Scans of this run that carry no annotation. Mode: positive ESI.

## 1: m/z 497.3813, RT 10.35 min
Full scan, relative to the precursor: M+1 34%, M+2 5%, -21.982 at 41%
[84.902,15]
[91.998,17]
[162.123,15]
[163.929,14]
[354.652,16]
[497.379,100]

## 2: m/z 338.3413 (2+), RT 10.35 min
[57.070,20]
[69.070,25]
[71.085,21]
[81.070,12]
[83.085,34]
[85.101,13]
[95.085,12]
[97.101,21]
[100.076,11]
[109.101,17]
[111.117,11]
[114.091,12]
[121.101,13]
[135.117,17]
[256.263,61]
[303.305,11]
[321.315,14]
[338.341,100]

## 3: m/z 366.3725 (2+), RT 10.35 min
[83.085,4]
[185.042,8]
[186.045,8]
[203.052,19]
[204.056,22]
[284.294,100]
[366.372,84]

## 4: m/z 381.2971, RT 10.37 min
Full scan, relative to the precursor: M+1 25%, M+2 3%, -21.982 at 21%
[91.991,100]
[120.869,52]
[134.981,60]
[285.694,54]
[319.948,69]
[349.886,54]
[353.715,54]

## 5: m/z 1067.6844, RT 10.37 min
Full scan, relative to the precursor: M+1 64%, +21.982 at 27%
[79.069,4]
[162.076,31]
[234.969,5]
[240.015,5]
[244.227,11]
[306.314,15]
[324.326,16]
[346.294,5]
[532.507,6]
[550.518,100]
[568.524,24]
[605.741,5]
[696.737,5]
[697.837,5]

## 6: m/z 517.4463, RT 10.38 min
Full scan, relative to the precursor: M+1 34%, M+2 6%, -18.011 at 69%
[72.973,48]
[171.014,100]
[218.240,47]
[264.012,56]
[280.090,47]
[310.858,53]
[334.283,48]
[343.929,52]

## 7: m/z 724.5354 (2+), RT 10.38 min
[53.354,32]
[55.018,31]
[63.081,33]
[95.085,38]
[98.138,36]
[144.384,40]
[150.916,53]
[162.075,65]
[180.086,88]
[184.073,46]
[185.816,40]
[215.420,39]
[222.097,100]
[362.310,42]
[451.449,51]

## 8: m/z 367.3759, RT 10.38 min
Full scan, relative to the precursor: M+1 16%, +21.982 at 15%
[66.017,2]
[81.071,2]
[83.086,3]
[88.076,3]
[95.085,3]
[97.101,2]
[187.048,3]
[203.052,8]
[205.056,6]
[214.986,4]
[248.990,4]
[284.295,30]
[285.298,98]
[367.375,100]

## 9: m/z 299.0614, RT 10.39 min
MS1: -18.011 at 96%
[73.047,10]
[77.067,5]
[91.057,12]
[227.038,10]
[229.019,6]
[267.015,10]
[268.997,26]
[283.049,46]
[285.027,100]
[299.063,27]

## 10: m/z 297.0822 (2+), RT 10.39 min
[73.047,2]
[91.057,3]
[225.042,3]
[266.998,3]
[281.050,11]
[283.030,20]
[299.061,100]

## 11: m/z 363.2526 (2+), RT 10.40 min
[57.070,86]
[99.117,3]
[149.023,100]

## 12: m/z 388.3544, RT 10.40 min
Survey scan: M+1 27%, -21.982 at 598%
[62.078,11]
[67.054,27]
[79.054,17]
[81.070,19]
[89.060,28]
[93.070,28]
[105.070,25]
[107.085,21]
[121.101,14]
[131.085,17]
[153.804,13]
[252.017,15]
[275.210,14]
[388.352,100]

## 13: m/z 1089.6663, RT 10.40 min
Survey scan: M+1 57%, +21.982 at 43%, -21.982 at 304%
[165.103,20]
[235.040,20]
[242.736,21]
[346.109,27]
[364.119,32]
[407.674,23]
[522.140,51]
[542.558,26]
[590.510,47]
[766.537,64]
[928.589,73]
[985.268,25]
[1089.671,100]

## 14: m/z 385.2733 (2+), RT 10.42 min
[50.637,13]
[67.054,44]
[69.070,14]
[79.054,61]
[81.070,24]
[91.054,39]
[93.070,40]
[95.085,25]
[105.070,29]
[107.086,18]
[119.085,18]
[123.042,18]
[130.463,13]
[159.117,15]
[287.125,26]
[293.577,15]
[324.324,100]
[404.737,13]

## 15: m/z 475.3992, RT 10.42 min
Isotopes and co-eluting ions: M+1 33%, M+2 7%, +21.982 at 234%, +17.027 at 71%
[64.978,15]
[91.992,13]
[117.043,10]
[153.004,12]
[155.018,27]
[171.014,100]
[199.145,11]
[208.015,11]
[239.112,23]
[399.759,10]
[438.696,12]

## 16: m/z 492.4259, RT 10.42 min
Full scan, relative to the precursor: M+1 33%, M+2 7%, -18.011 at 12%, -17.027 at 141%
[53.907,2]
[137.008,4]
[149.906,2]
[153.003,17]
[155.019,20]
[171.014,100]
[221.103,5]
[223.117,12]
[232.908,3]
[239.112,27]
[272.715,3]
[278.058,3]
[355.405,3]
[391.304,16]
[457.389,3]
[475.399,44]

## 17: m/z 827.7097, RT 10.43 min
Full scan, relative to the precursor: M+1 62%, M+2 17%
[72.045,42]
[91.992,55]
[141.897,43]
[184.073,100]
[584.786,52]
[656.326,58]
[827.710,100]

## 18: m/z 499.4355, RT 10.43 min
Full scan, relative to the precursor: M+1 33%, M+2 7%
[91.992,3]
[137.008,4]
[153.003,16]
[155.019,18]
[171.014,100]
[221.102,3]
[223.118,9]
[239.112,16]
[391.306,10]
[475.400,10]

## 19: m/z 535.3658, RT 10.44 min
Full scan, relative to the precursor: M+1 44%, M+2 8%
[88.911,7]
[89.060,8]
[200.970,12]
[214.986,100]
[216.965,19]
[218.981,20]
[230.980,28]
[232.996,27]
[234.976,17]
[248.991,23]
[272.986,10]
[379.861,8]
[464.795,11]

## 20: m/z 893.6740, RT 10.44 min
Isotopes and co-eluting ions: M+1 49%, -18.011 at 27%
[231.819,8]
[264.267,100]
[282.278,10]
[550.397,7]
[551.560,11]

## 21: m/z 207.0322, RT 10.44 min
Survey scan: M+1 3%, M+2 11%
[60.056,100]
[63.954,41]
[79.919,47]
[109.101,72]
[207.030,87]

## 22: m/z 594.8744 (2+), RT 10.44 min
[89.345,6]
[103.441,5]
[111.895,5]
[145.733,6]
[178.695,5]
[211.554,5]
[264.268,100]
[265.272,10]
[282.278,10]
[296.073,7]
[314.083,21]
[334.313,5]
[347.092,16]
[365.103,43]
[383.743,6]
[552.199,7]
[638.187,11]
[656.192,13]

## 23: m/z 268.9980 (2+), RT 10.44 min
[62.982,3]
[104.992,100]
[186.995,6]

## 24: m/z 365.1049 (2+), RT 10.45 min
[185.042,39]
[203.052,100]
[365.104,98]

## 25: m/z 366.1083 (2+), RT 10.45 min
[83.085,5]
[88.076,3]
[185.042,15]
[186.045,15]
[203.052,36]
[204.056,37]
[284.294,100]
[366.108,71]

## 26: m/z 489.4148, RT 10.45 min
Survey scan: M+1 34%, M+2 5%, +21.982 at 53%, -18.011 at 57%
[57.963,50]
[197.077,61]
[340.109,62]
[489.417,100]

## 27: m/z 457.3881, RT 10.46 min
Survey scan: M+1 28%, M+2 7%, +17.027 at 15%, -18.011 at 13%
[91.991,2]
[137.008,5]
[153.003,23]
[155.019,21]
[171.014,100]
[221.102,3]
[223.118,3]
[239.112,8]
[391.304,3]

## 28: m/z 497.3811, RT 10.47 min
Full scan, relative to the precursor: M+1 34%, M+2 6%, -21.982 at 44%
[61.086,13]
[76.024,14]
[187.912,16]
[215.258,16]
[361.338,16]
[497.382,100]

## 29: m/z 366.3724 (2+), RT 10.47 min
[83.085,2]
[88.075,3]
[138.055,2]
[160.625,2]
[185.042,11]
[186.045,16]
[203.052,31]
[204.056,36]
[284.294,100]
[356.181,2]
[366.372,73]

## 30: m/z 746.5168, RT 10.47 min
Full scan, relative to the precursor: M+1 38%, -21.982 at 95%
[184.072,25]
[205.876,19]
[415.392,22]
[439.508,21]
[604.293,22]
[607.748,26]
[620.550,25]
[746.519,100]

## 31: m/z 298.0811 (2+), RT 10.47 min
[91.057,2]
[282.051,10]
[284.031,19]
[300.061,100]

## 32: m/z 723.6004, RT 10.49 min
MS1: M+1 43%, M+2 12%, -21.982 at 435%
[68.994,6]
[91.991,8]
[127.059,7]
[723.598,100]

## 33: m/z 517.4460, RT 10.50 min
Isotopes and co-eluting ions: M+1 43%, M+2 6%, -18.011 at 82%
[91.998,97]
[171.013,100]
[174.094,55]
[423.506,63]
[460.952,63]
[483.749,63]

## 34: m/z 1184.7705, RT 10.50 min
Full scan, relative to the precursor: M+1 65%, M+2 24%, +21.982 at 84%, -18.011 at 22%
[120.918,2]
[121.028,2]
[173.946,2]
[197.043,2]
[212.861,2]
[252.268,11]
[264.268,100]
[274.091,7]
[282.279,12]
[497.507,2]
[533.541,3]
[551.560,13]
[811.892,3]

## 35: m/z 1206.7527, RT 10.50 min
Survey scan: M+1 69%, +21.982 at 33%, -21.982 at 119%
[347.094,2]
[753.603,8]
[915.655,100]
[1162.749,3]
[1206.743,3]

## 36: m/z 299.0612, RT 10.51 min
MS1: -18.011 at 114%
[57.070,5]
[73.047,9]
[74.051,5]
[91.057,9]
[95.086,6]
[99.034,5]
[227.040,9]
[268.999,8]
[281.056,8]
[283.049,38]
[285.027,100]
[299.062,36]

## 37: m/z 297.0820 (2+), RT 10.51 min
[73.047,2]
[91.057,3]
[225.042,3]
[266.998,3]
[281.050,10]
[283.030,19]
[299.061,100]

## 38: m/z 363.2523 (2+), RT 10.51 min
[57.070,97]
[99.117,3]
[149.023,100]

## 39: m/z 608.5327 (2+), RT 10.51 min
[58.073,36]
[59.077,24]
[67.054,41]
[69.070,25]
[73.092,40]
[79.054,33]
[81.070,30]
[87.108,34]
[91.054,53]
[93.070,43]
[95.086,46]
[98.095,22]
[105.070,25]
[117.070,25]
[119.085,36]
[133.101,35]
[319.199,22]
[322.302,100]

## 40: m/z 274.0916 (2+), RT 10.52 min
[60.045,17]
[120.044,8]
[121.028,100]
[123.044,8]
[150.055,17]
[151.039,22]
[154.049,9]
[166.049,9]
[167.033,45]
[172.060,8]
[178.049,9]
[179.034,16]
[196.060,16]
[197.044,41]
[214.071,12]
[215.054,9]
[232.081,9]
[274.091,17]

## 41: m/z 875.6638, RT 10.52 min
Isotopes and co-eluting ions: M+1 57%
[71.030,3]
[75.036,4]
[224.141,5]
[252.267,11]
[262.269,4]
[264.268,100]
[282.278,8]
[290.079,4]
[535.560,5]

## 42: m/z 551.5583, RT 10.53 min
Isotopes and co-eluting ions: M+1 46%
[76.981,2]
[83.085,3]
[89.070,2]
[129.831,2]
[136.930,3]
[252.268,12]
[264.268,100]
[271.875,3]
[282.279,14]
[317.116,2]
[318.778,3]

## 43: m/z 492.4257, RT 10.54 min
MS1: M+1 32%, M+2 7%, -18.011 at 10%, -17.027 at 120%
[137.008,4]
[153.003,18]
[155.019,16]
[171.014,100]
[221.102,6]
[223.118,11]
[239.112,24]
[265.004,2]
[285.192,2]
[391.304,19]
[457.388,6]
[475.398,37]
[483.415,2]

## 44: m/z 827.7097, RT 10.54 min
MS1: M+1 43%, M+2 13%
[92.044,25]
[154.913,33]
[173.864,31]
[184.074,44]
[276.989,30]
[298.242,29]
[355.257,33]
[355.401,34]
[531.118,35]
[604.448,32]
[827.700,100]

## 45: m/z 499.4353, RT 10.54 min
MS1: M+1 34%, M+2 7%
[137.008,2]
[153.003,18]
[155.019,22]
[171.014,100]
[221.101,3]
[223.117,6]
[239.112,14]
[391.306,8]
[475.398,8]

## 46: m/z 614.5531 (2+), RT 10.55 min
[57.070,32]
[67.054,36]
[71.085,35]
[74.096,47]
[75.099,56]
[79.054,53]
[81.070,49]
[91.054,58]
[93.070,40]
[102.963,36]
[105.070,55]
[150.992,30]
[215.462,33]
[314.082,45]
[328.324,100]
[360.615,31]
[454.298,35]
[504.286,37]

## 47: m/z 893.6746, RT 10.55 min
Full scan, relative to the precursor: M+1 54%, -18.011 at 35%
[91.992,4]
[136.085,2]
[174.075,2]
[212.194,2]
[248.012,2]
[252.268,11]
[264.268,100]
[278.289,2]
[282.279,13]
[283.018,11]
[296.754,2]
[475.000,2]
[533.547,3]
[551.559,11]

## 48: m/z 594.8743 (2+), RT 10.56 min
[125.236,2]
[252.269,2]
[264.268,100]
[265.271,7]
[282.278,8]
[290.196,3]
[314.084,22]
[315.093,2]
[347.094,15]
[365.104,31]
[551.554,3]
[638.186,6]
[656.191,13]
[657.206,3]
[771.804,2]
[781.241,2]
[859.953,2]
[908.968,4]

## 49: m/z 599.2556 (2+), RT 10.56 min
[57.070,92]
[67.054,54]
[69.070,29]
[71.085,66]
[79.054,30]
[81.070,49]
[83.085,41]
[85.101,64]
[91.054,58]
[93.070,52]
[95.085,80]
[105.070,37]
[107.085,20]
[109.101,34]
[119.085,49]
[123.117,27]
[133.101,31]
[313.273,100]

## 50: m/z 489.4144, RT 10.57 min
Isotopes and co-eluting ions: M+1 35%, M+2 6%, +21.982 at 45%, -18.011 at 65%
[143.920,100]
[184.009,78]
[233.153,88]
[389.854,95]

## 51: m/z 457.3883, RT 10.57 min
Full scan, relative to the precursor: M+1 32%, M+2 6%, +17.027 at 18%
[137.008,4]
[153.003,22]
[155.019,21]
[171.014,100]
[221.102,2]
[223.117,4]
[239.112,9]
[391.304,3]

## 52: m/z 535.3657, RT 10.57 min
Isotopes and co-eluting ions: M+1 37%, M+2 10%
[54.029,6]
[81.070,8]
[109.078,8]
[138.080,9]
[165.943,9]
[181.175,8]
[200.970,18]
[214.985,100]
[216.965,34]
[218.981,14]
[230.980,50]
[232.996,52]
[234.975,24]
[248.991,30]
[291.137,8]
[356.214,9]
[356.808,8]

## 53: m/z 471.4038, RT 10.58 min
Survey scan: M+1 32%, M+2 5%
[63.040,2]
[66.067,3]
[72.041,3]
[89.073,3]
[103.027,3]
[135.029,4]
[151.024,18]
[153.039,49]
[167.019,45]
[169.034,72]
[171.014,10]
[185.029,100]
[219.122,4]
[235.117,5]
[237.133,38]
[253.127,8]
[261.311,3]
[405.320,20]

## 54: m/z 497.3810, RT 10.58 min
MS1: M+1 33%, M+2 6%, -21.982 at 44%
[50.525,11]
[58.065,13]
[60.532,14]
[73.491,15]
[117.655,12]
[134.818,16]
[243.657,14]
[258.102,16]
[355.458,19]
[497.383,100]

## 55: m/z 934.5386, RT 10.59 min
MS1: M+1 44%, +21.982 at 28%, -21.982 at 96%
[96.078,7]
[214.750,8]
[265.009,12]
[283.018,100]
[286.989,69]
[567.284,9]
[652.533,9]
[674.505,20]

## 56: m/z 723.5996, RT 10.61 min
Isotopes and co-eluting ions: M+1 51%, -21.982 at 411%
[53.895,4]
[64.891,4]
[184.073,25]
[723.597,100]

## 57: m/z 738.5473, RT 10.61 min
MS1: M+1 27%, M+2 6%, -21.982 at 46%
[69.033,5]
[91.998,6]
[118.865,3]
[494.572,4]
[738.548,100]

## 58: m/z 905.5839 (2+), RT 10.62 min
[67.054,19]
[69.070,13]
[79.054,11]
[83.085,21]
[91.054,11]
[91.991,13]
[93.070,18]
[95.085,37]
[97.101,13]
[105.070,12]
[109.101,14]
[119.085,16]
[133.100,13]
[135.116,15]
[203.178,12]
[286.989,11]
[342.299,68]
[628.527,100]

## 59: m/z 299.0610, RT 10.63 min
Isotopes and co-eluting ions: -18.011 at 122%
[73.047,6]
[91.057,11]
[130.167,5]
[179.141,5]
[227.039,9]
[267.015,9]
[268.996,20]
[283.048,45]
[285.027,100]
[299.062,33]

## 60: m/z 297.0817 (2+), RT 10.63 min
[73.047,3]
[91.057,3]
[225.042,2]
[266.998,3]
[281.050,9]
[283.030,18]
[299.061,100]

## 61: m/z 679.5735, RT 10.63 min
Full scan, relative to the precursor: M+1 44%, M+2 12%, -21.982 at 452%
[138.837,1]
[184.073,1]
[488.351,1]
[679.573,100]

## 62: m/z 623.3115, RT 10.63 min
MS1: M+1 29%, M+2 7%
[57.070,91]
[71.086,100]
[81.070,70]
[241.213,85]
[300.797,68]
[385.835,72]
[450.021,71]

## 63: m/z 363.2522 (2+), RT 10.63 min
[57.070,88]
[99.117,4]
[149.023,100]

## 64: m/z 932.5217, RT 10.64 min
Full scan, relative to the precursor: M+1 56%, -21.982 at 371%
[268.979,3]
[286.990,100]
[305.000,3]
[349.209,3]
[466.227,3]
[488.211,4]
[932.524,10]

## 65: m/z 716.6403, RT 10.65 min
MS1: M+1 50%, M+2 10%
[59.060,6]
[60.056,100]
[64.940,2]
[81.070,4]
[97.101,3]
[184.073,2]
[244.227,6]
[292.298,14]
[310.309,15]
[484.922,3]
[518.493,5]
[536.502,42]
[537.507,4]

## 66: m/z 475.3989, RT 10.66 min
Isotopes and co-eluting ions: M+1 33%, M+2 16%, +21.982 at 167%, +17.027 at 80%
[64.016,6]
[148.992,7]
[153.003,22]
[155.019,21]
[171.014,100]
[216.256,8]
[218.136,7]
[239.112,11]
[307.108,14]
[363.172,14]
[475.398,9]

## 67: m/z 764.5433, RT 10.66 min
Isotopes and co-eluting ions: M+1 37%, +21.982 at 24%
[85.101,2]
[86.096,7]
[124.999,4]
[153.178,2]
[184.073,100]
[195.002,22]
[293.758,3]
[427.405,3]
[427.466,2]
[462.073,3]
[481.023,3]
[551.602,3]
[554.573,3]
[579.507,3]
[595.303,3]
[712.503,2]

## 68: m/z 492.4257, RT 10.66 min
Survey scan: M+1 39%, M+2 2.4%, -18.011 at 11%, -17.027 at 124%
[137.009,3]
[153.003,19]
[155.019,17]
[171.014,100]
[207.236,2]
[221.101,7]
[223.118,9]
[239.112,30]
[391.305,18]
[407.301,2]
[457.390,3]
[475.399,45]

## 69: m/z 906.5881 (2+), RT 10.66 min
[67.054,24]
[79.054,21]
[81.070,31]
[95.085,39]
[117.186,21]
[119.085,34]
[121.101,33]
[158.103,21]
[164.658,23]
[177.689,20]
[196.624,23]
[243.910,22]
[258.470,20]
[286.991,28]
[342.299,63]
[343.301,28]
[401.071,20]
[629.535,100]

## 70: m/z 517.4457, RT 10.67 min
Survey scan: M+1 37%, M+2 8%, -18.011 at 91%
[101.922,69]
[166.153,72]
[171.013,100]
[214.978,77]
[236.224,81]
[311.277,84]

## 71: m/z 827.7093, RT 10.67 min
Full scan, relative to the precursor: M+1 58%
[91.998,47]
[95.085,43]
[105.968,28]
[184.075,32]
[251.828,31]
[817.853,31]
[827.698,100]

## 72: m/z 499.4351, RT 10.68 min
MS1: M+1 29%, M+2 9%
[137.008,2]
[153.003,17]
[155.019,18]
[171.014,100]
[221.102,3]
[223.117,7]
[239.113,16]
[391.305,10]
[475.400,9]

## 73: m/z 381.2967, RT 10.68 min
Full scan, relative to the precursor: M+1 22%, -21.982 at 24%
[92.951,66]
[214.986,100]

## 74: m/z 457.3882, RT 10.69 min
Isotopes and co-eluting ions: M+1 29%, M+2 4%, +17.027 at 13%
[137.008,3]
[153.003,26]
[155.019,19]
[156.998,2]
[171.014,100]
[223.118,3]
[239.112,9]
[391.304,5]

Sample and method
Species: Homo sapiens
MS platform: Thermo Q Exactive Orbitrap
Sample: time: 24 hours; material: lung cancer cells; method: reversed phase C18, positive mode; strain: A549; genotype: wild type; chromatography: Reversed phase; Phenomenex Kinetex C18 (150 x 2.1mm,2.6um)
Title: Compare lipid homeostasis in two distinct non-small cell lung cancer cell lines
